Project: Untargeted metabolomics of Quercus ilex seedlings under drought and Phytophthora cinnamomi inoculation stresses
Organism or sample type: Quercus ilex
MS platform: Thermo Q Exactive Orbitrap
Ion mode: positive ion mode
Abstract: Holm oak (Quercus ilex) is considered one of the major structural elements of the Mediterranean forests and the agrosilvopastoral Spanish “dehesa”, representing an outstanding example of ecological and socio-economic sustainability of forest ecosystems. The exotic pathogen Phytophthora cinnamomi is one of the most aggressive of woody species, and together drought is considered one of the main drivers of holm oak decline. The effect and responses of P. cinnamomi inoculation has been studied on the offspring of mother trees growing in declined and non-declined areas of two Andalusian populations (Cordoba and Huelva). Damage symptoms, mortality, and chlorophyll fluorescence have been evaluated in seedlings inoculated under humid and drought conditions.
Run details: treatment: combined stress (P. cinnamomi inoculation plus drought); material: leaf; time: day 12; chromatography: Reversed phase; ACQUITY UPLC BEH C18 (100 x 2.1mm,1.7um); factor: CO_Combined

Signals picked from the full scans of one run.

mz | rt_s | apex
163.9872 | 792 | 5.7e6
298.9600 | 792 | 1.7e6
131.9611 | 793 | 2.5e6
116.9902 | 793 | 2.0e6
149.0183 | 793 | 1.9e6
304.2606 | 793 | 1.3e6
258.0256 | 793 | 1.3e6
123.0126 | 793 | 2.3e6
90.9864 | 793 | 1.3e6
235.0096 | 794 | 3.0e6
225.9994 | 794 | 2.9e6
164.9465 | 794 | 2.1e6
214.9893 | 794 | 4.1e6
156.9539 | 794 | 3.1e6
162.9495 | 794 | 2.2e6
247.0157 | 794 | 1.3e6
73.0646 | 794 | 1.1e7
127.0152 | 794 | 4.6e6
166.0020 | 794 | 1.5e6
138.9831 | 794 | 1.2e6
162.9911 | 795 | 3.2e6
149.0182 | 795 | 1.2e6
116.9901 | 795 | 1.1e6
182.9020 | 796 | 1.8e6
159.9819 | 796 | 1.9e6
192.0080 | 797 | 2.2e6
282.2787 | 797 | 1.9e6
153.0335 | 798 | 4.9e6
131.0102 | 799 | 1.2e7
216.9555 | 799 | 4.8e6
182.0232 | 800 | 7.3e6
247.9738 | 801 | 5.0e6
119.9792 | 801 | 1.2e6
173.9846 | 801 | 1.1e7
149.9971 | 801 | 5.7e6
238.9790 | 802 | 4.6e6
175.0253 | 802 | 2.7e6
313.9244 | 802 | 2.0e6
172.0322 | 802 | 3.8e6
141.0022 | 802 | 1.2e6
225.9558 | 802 | 1.5e6
230.9348 | 802 | 4.8e6
282.9062 | 802 | 2.1e6
194.0073 | 803 | 2.3e6
210.0182 | 803 | 1.2e6
171.0331 | 803 | 4.4e6
119.9866 | 803 | 3.8e6
174.0283 | 803 | 3.0e6
184.9293 | 803 | 1.9e6
174.0319 | 803 | 1.6e6
127.9791 | 804 | 7.0e6
168.0076 | 804 | 2.9e6
86.9524 | 804 | 1.2e6
164.9768 | 804 | 1.9e6
146.9801 | 804 | 1.7e6
144.9820 | 806 | 3.5e6
261.9531 | 807 | 3.6e6
129.0543 | 807 | 2.0e6
135.9816 | 807 | 2.1e6
161.9810 | 808 | 5.5e6
281.8983 | 809 | 2.7e6
198.9086 | 809 | 1.5e6
129.0543 | 809 | 1.9e6
129.0543 | 811 | 1.8e6
111.0230 | 813 | 1.6e6
111.0230 | 816 | 1.8e6
129.0544 | 817 | 2.2e6
129.0544 | 818 | 2.1e6
129.0543 | 828 | 2.1e6
129.0543 | 830 | 2.0e6
129.0544 | 834 | 2.0e6
129.0544 | 844 | 1.9e6
129.0544 | 848 | 1.8e6
129.0543 | 850 | 1.7e6
134.9962 | 851 | 1.4e6
129.0544 | 857 | 1.9e6
129.0543 | 860 | 1.8e6
129.0543 | 866 | 1.6e6
129.0543 | 868 | 1.7e6
134.9962 | 873 | 1.4e6
134.9962 | 884 | 1.6e6
134.9962 | 893 | 1.4e6
